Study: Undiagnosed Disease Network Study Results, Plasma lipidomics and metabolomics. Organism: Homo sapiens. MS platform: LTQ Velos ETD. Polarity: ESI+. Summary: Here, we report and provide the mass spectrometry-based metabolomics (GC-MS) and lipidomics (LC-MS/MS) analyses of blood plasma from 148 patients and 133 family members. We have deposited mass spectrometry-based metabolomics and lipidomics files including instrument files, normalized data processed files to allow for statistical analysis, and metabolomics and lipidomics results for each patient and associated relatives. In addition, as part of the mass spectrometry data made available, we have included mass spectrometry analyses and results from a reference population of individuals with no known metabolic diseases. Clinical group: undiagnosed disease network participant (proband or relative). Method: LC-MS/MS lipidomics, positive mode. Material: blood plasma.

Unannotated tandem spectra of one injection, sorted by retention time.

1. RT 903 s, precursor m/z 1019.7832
371.9609: 7
389.0194: 11
400.9004: 26
663.6086: 8
734.2149: 10
763.2537: 9
857.8706: 13
879.5284: 12
890.8452: 13
903.7183: 9
929.9557: 7
931.7156: 11
934.5150: 67
935.3577: 8
937.6212: 7
956.5677: 7
959.4611: 38
961.5972: 28
962.4318: 7
981.4744: 45
983.6968: 100
984.7272: 13

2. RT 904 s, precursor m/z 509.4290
122.9030: 3
154.0618: 37
356.2241: 100
357.3296: 7
478.3552: 27
479.4089: 5
490.5873: 4
491.4385: 6

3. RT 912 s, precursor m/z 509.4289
123.0292: 3
154.1246: 39
356.1809: 100
357.2174: 4
478.2988: 27
491.3022: 6

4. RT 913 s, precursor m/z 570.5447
121.0563: 4
123.0202: 4
125.0998: 3
134.9758: 11
137.0632: 5
149.1037: 4
152.9116: 4
158.0546: 5
207.1313: 4
225.0914: 40
254.1512: 15
271.2057: 7
272.2173: 100
328.2165: 12
371.2550: 6
496.4793: 10
552.3918: 4
553.2998: 15

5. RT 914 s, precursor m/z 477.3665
141.1059: 6
151.1592: 7
197.1752: 8
256.2417: 6
264.2637: 9
310.2594: 11
313.1061: 6
334.9568: 13
337.1223: 14
356.2755: 7
370.8405: 7
401.2514: 7
403.4615: 11
404.3950: 10
409.3233: 10
417.1046: 25
419.2037: 14
441.3030: 28
445.4255: 53
454.6853: 12
460.0602: 100
469.3761: 17

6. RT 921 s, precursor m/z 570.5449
121.0641: 5
123.0684: 7
125.0010: 3
134.9918: 10
137.0083: 5
149.0672: 7
151.0326: 4
153.0285: 4
158.1416: 3
163.0529: 3
207.1493: 5
225.0927: 46
254.1905: 22
271.2381: 7
272.2098: 100
328.2374: 12
496.4416: 12
514.3240: 9
553.2964: 5

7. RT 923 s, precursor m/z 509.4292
123.0531: 3
154.0780: 20
356.2315: 100
357.2923: 6
478.4183: 25

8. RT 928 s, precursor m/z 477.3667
242.9761: 3
337.3218: 7
383.3815: 4
385.3865: 3
394.7466: 4
403.4254: 24
417.2211: 7
419.0722: 8
421.2365: 3
427.4597: 7
441.4349: 3
445.3666: 100
459.4787: 21
460.3951: 35
468.5253: 8

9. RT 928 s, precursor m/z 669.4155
92.9722: 18
101.8584: 19
155.0779: 21
171.8903: 20
189.0626: 20
199.1179: 18
199.7705: 19
287.1028: 19
415.3242: 18
425.1045: 22
499.2396: 100
555.2980: 90

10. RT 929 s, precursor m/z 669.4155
218.0089: 8
283.2088: 6
284.0069: 11
308.2434: 25
375.2184: 11
400.1931: 7
557.4454: 10
571.0371: 5
577.5263: 7
580.3249: 8
593.4166: 6
608.7906: 6
609.5847: 8
610.3501: 8
611.4468: 100
612.7335: 6
625.2966: 5
632.1442: 11
633.6638: 7
639.6205: 7
651.3812: 42
652.5114: 24

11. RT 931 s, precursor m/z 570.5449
120.9993: 7
123.0232: 6
134.9598: 12
137.0168: 5
148.9980: 5
163.0415: 4
207.1192: 5
225.0803: 40
254.2071: 21
272.2064: 100
328.3114: 13
496.3951: 12
514.2204: 6

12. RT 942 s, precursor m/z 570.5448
120.9809: 7
123.0926: 5
134.9985: 10
137.0583: 6
149.0558: 7
151.0560: 4
158.1055: 3
172.1558: 3
207.1355: 3
225.1276: 44
254.2629: 19
271.3028: 7
272.2811: 100
328.3213: 13
496.4789: 10

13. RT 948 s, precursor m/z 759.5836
184.0618: 47
185.0004: 16
274.0067: 13
282.1061: 14
500.2758: 13
504.0347: 13
513.3563: 13
526.2408: 14
570.5965: 25
572.6335: 41
573.5015: 23
617.1789: 14
618.5810: 11
621.4426: 14
635.4219: 34
675.0698: 11
699.4837: 100
700.3569: 75
701.2814: 42
741.8046: 27
742.6214: 11
751.3876: 14

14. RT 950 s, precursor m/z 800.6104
146.9815: 36
184.0729: 100
185.0770: 12
186.0786: 3
521.3027: 5
570.5375: 5
595.4705: 16
616.5059: 6
617.4514: 100
712.4865: 29
713.4900: 24
741.4423: 13

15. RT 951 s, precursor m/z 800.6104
184.0358: 6
521.3874: 3
617.4260: 15
712.5133: 9
713.4683: 17
740.5969: 9
741.4296: 100
742.5645: 4
782.8455: 3

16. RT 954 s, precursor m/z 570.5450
121.0839: 7
123.0735: 6
135.0276: 10
137.0412: 5
149.0663: 6
151.1096: 4
158.1143: 3
163.1081: 3
172.2000: 3
207.2397: 5
225.1585: 49
254.2475: 22
271.2943: 10
272.2662: 100
328.3106: 10
496.4753: 11
514.4500: 3

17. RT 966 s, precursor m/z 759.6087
184.1262: 26
281.1775: 6
428.2398: 7
487.3937: 20
488.3557: 5
518.5004: 7
576.4824: 37
618.3901: 50
621.7049: 7
635.4663: 5
664.5229: 12
700.4218: 100
701.4355: 20
715.3395: 8
716.5019: 7
723.4925: 19
724.5485: 7
729.8098: 14
731.1084: 5
741.4835: 28
742.5185: 10
750.7640: 7

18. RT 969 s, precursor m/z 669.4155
284.2586: 4
333.1084: 6
370.4585: 9
385.0721: 3
395.4290: 3
429.2512: 4
500.5013: 9
544.3325: 6
545.4398: 17
581.2408: 6
594.7994: 3
608.6943: 3
611.3209: 100
625.4531: 4
640.3738: 3
647.2546: 6
650.8485: 4
652.2387: 16

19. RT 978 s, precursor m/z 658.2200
163.0602: 6
237.0790: 100
238.0795: 30
239.0755: 41
311.0970: 6
313.0946: 4

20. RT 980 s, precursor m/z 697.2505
146.9813: 11
241.7597: 5
250.2530: 9
250.2990: 4
262.2520: 45
263.2558: 12
271.2620: 4
280.2631: 6
352.1204: 4
439.0379: 5
514.4584: 100
529.6985: 6
638.4484: 45

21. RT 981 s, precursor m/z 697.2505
262.1937: 5
443.1299: 4
516.4543: 34
517.4858: 20
518.6287: 4
519.5504: 3
534.5861: 6
535.5067: 4
599.3436: 6
611.3865: 3
637.4154: 4
638.4743: 100
678.5823: 9
679.4564: 13
680.4247: 6

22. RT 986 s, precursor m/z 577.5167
121.0584: 4
123.0814: 5
135.0599: 10
137.1365: 5
139.1684: 2
149.0461: 6
151.1470: 6
163.2023: 5
165.1557: 4
177.0811: 3
221.1640: 4
237.1874: 14
239.1868: 27
247.2018: 14
265.2427: 66
267.3019: 5
293.3470: 3
321.2768: 14
503.5660: 8
558.5562: 3
559.6428: 3
577.5137: 100

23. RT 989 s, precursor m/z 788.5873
104.1054: 4
112.9494: 5
128.9747: 4
182.2011: 4
183.0344: 4
184.0726: 100
228.2414: 4
285.1350: 4
316.1659: 5
324.9402: 5
502.3187: 6
539.5877: 4
542.7192: 4
606.5925: 4
731.8981: 5

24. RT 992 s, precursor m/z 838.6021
653.4178: 49
667.6100: 4
753.4170: 100
779.3602: 8
780.5912: 22

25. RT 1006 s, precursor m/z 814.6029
101.9748: 4
102.1368: 4
146.9816: 11
184.0726: 100
264.9976: 4
284.2205: 5
416.2224: 4
512.1686: 4
574.2551: 5
589.7758: 5
612.7935: 5
631.4694: 35
658.4315: 4
664.3728: 6
814.5963: 8

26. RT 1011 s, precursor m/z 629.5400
203.0981: 4
204.1077: 3
269.1897: 6
270.1781: 6
341.2952: 70
342.2686: 100
343.2435: 37

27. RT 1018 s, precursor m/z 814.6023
627.5222: 6
628.5339: 13
629.5027: 56
755.4313: 19
756.5035: 100

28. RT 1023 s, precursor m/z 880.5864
183.9507: 46
478.2806: 15
479.3434: 33
480.3116: 19
502.3135: 66
526.3339: 18
556.5849: 28
600.1475: 90
623.3033: 22
624.4830: 26
625.3046: 17
697.4678: 14
735.4199: 12
761.3837: 15
793.4613: 33
802.6675: 11
820.3816: 100
821.5151: 35
844.7391: 18
862.7028: 16
863.4475: 12
880.5771: 60

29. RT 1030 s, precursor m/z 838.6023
653.5227: 100
778.4853: 20
780.5429: 14

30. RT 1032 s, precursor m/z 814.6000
627.4990: 14
628.6291: 21
629.5189: 100
673.4935: 3
756.4854: 32

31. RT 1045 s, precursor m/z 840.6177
184.0152: 4
500.2498: 4
502.1610: 7
528.3551: 4
653.4854: 6
654.6923: 17
655.5495: 43
657.2917: 7
753.5690: 5
763.3611: 5
780.4344: 10
781.3460: 21
782.4568: 100
793.6353: 4

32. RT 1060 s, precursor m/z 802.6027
95.0607: 4
103.9661: 5
108.8777: 4
112.0593: 5
120.0966: 5
146.9812: 24
168.9940: 4
170.7923: 4
179.0162: 4
184.0728: 100
185.0757: 9
275.7487: 5
298.2451: 5
417.7139: 4
445.2232: 6
618.5203: 7
619.5255: 98
639.4111: 6
720.4490: 12
743.5298: 24

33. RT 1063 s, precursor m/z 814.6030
91.0540: 3
93.0695: 3
95.0851: 8
109.1008: 3
119.0853: 4
124.9995: 3
184.0729: 100
204.1823: 3
341.3039: 13
342.3076: 12
343.3111: 5
627.5336: 3
629.5452: 53
796.5687: 7

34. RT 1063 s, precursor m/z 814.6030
627.4786: 7
628.5480: 10
629.4735: 100
673.5188: 3
755.4312: 4
756.4627: 20

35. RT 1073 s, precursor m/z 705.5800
184.0730: 100
185.0766: 26
186.0773: 11

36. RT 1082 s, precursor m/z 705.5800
184.0385: 100
185.0228: 31
186.0216: 10
686.6668: 3
687.6130: 9

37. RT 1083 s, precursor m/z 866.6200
521.6973: 3
806.6414: 6
807.5449: 19
808.5877: 100
828.6998: 4
848.7659: 15

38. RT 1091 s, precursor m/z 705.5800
184.0729: 100
185.0765: 27
186.0772: 12

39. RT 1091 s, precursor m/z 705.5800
184.0414: 100
185.0535: 27
186.1109: 10
687.5722: 10

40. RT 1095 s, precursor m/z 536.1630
147.0654: 21
149.0446: 35
221.0841: 13
223.0634: 9
281.0507: 100
299.0610: 43
326.9651: 14
341.0172: 16
344.9756: 10
359.0280: 7
415.0360: 47
503.1067: 3

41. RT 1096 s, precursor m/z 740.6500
184.0008: 100
185.0209: 22
186.0288: 9
599.4219: 9
722.6713: 11

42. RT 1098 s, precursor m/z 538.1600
147.0653: 39
149.0445: 63
149.0620: 9
151.0412: 16
221.0838: 16
223.0656: 10
281.0506: 88
282.0510: 42
283.0477: 100
299.0607: 37
300.0614: 18
301.0583: 45
326.9635: 10
328.9629: 23
341.0169: 8
343.0148: 21
344.9749: 7
346.9734: 16
361.0255: 9
415.0349: 9
416.0365: 10
417.0337: 67

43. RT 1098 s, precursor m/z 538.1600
281.0578: 11
282.1040: 5
283.0410: 15
505.0743: 40
521.0290: 100

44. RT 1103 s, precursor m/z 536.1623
147.0654: 22
149.0446: 35
221.0840: 13
223.0634: 9
281.0506: 100
299.0610: 43
326.9650: 15
341.0172: 16
344.9756: 10
355.0692: 3
359.0279: 6
415.0359: 46
503.1066: 3

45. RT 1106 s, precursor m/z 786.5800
124.9995: 5
184.0730: 100
185.0765: 39
186.0773: 40
187.0808: 8
645.4843: 5

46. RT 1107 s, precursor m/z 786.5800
184.0331: 100
185.0509: 42
186.0321: 35
186.9881: 9
645.4492: 18
743.5458: 20

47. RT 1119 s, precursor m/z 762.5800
124.9995: 4
184.0729: 100
185.0765: 43
186.0773: 44
187.0809: 11

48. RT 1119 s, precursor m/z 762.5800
184.0257: 100
185.0100: 54
186.0075: 57
187.0334: 13

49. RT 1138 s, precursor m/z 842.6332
93.0928: 6
94.9048: 5
141.9722: 7
146.9816: 42
184.0726: 88
212.9720: 7
233.7955: 7
274.7995: 5
319.8161: 6
336.8532: 5
336.8728: 5
339.3559: 5
403.3115: 5
430.0721: 8
637.5118: 16
659.4998: 100
712.5755: 6
783.2385: 6
783.4916: 16

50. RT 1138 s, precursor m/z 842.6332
184.1293: 5
657.5925: 7
659.4241: 19
783.4042: 100
784.4713: 74

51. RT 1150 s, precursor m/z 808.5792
184.0522: 100
624.5126: 7
747.5610: 3
748.5028: 41
749.4767: 12

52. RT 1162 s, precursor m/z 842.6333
184.1648: 15
657.6738: 16
701.4764: 3
783.5072: 16
784.5714: 100
785.2271: 3

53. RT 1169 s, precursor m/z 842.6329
184.1061: 10
458.3405: 7
528.4638: 5
657.6257: 32
782.6558: 10
783.5244: 52
784.5695: 100
799.5735: 5
806.7186: 3
824.6920: 5

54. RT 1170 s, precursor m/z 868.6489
100.0974: 31
149.1314: 43
184.0723: 100
263.9842: 66
377.9196: 43
391.0366: 35
396.3860: 34
441.0405: 39
500.0078: 39
537.6852: 38
566.8953: 38
571.0081: 39
584.2708: 34
615.9165: 37
721.4514: 42
785.4196: 38

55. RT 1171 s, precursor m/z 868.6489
488.3143: 4
528.3317: 5
683.6039: 9
685.4418: 5
797.5144: 4
808.4691: 21
809.5724: 33
810.5093: 100
816.6599: 5
832.6797: 4

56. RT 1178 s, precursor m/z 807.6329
183.9652: 100
623.3887: 3
747.3625: 20
748.3845: 13
789.5349: 15

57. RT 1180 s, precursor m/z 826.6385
184.0465: 32
375.4314: 3
436.3301: 7
462.3560: 9
464.4008: 14
528.4109: 5
542.3785: 5
546.3793: 4
570.4990: 11
641.5082: 12
643.6002: 4
650.8440: 6
741.8704: 6
766.4343: 3
767.4390: 36
768.5595: 100
797.6760: 5
808.5479: 7

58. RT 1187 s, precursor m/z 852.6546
184.1725: 9
464.3032: 5
479.5475: 11
490.3571: 16
524.2652: 4
669.5455: 8
711.6788: 6
770.5190: 8
773.6224: 4
779.5158: 8
781.9573: 4
792.5600: 24
793.6691: 69
794.6956: 100
809.6819: 4
816.7538: 7
817.5991: 10
832.7089: 7
833.5789: 9
834.6522: 8
837.8232: 5

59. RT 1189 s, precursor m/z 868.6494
490.3812: 3
683.5657: 5
808.4154: 3
810.4678: 100

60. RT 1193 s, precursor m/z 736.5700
124.9994: 3
184.0728: 100
185.0764: 25
186.0772: 10

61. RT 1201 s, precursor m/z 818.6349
183.9804: 32
677.5404: 9
758.5402: 5
759.4998: 25
760.5392: 100

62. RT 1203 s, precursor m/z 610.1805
147.0654: 11
149.0446: 19
221.0840: 45
239.0947: 9
266.9985: 26
281.0507: 30
285.0092: 27
299.0610: 14
326.9648: 6
344.9753: 4
355.0690: 100
400.9836: 24
415.0357: 10
418.9943: 5

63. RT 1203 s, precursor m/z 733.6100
184.0727: 100
185.0763: 26
186.0770: 11
